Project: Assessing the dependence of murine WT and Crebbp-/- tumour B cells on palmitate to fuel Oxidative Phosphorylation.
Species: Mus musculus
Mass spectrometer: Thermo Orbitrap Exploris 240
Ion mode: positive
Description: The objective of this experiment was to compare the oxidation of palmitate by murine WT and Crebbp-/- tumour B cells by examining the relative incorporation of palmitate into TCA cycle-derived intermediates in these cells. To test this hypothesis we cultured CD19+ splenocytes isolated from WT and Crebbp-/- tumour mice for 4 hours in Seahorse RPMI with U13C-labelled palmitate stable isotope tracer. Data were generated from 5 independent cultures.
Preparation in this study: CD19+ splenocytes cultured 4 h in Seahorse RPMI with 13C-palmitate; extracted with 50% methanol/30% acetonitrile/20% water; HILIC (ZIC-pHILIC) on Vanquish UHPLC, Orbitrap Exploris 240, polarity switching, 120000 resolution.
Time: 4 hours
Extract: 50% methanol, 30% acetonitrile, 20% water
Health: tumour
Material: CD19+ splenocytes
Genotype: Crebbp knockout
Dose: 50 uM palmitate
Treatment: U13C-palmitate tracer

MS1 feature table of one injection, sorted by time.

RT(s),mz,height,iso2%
155,254.150,1.5e5,-
155,251.103,1.4e5,-
155,370.186,1.4e5,-
155,428.374,1.2e5,-
155,686.201,1.2e5,-
155,758.222,1.2e5,-
155,162.128,1.2e5,-
155,176.093,1.1e5,-
155,424.363,9.5e4,-
155,125.090,8.5e4,-
155,80.037,7.2e4,-
155,258.206,6.7e4,-
156,226.180,1.0e6,-
156,244.191,9.6e5,-
156,372.311,9.5e5,-
156,512.394,9.4e5,-
156,454.293,8.5e5,-
156,416.396,8.4e5,-
156,707.428,7.4e5,-
156,343.296,6.0e5,-
156,518.322,5.9e5,-
156,508.376,5.8e5,-
156,440.314,5.2e5,-
156,438.298,5.2e5,-
156,318.359,5.1e5,-
156,466.329,4.7e5,-
156,480.345,4.5e5,-
156,168.123,4.3e5,-
156,546.354,4.0e5,-
156,401.248,3.8e5,-
156,86.097,3.8e5,-
156,251.139,3.2e5,-
156,100.112,3.1e5,-
156,398.327,3.0e5,-
156,240.171,2.8e5,-
156,297.160,2.6e5,-
156,201.112,2.5e5,-
156,110.060,2.4e5,-
156,538.387,2.0e5,-
156,392.192,2.0e5,-
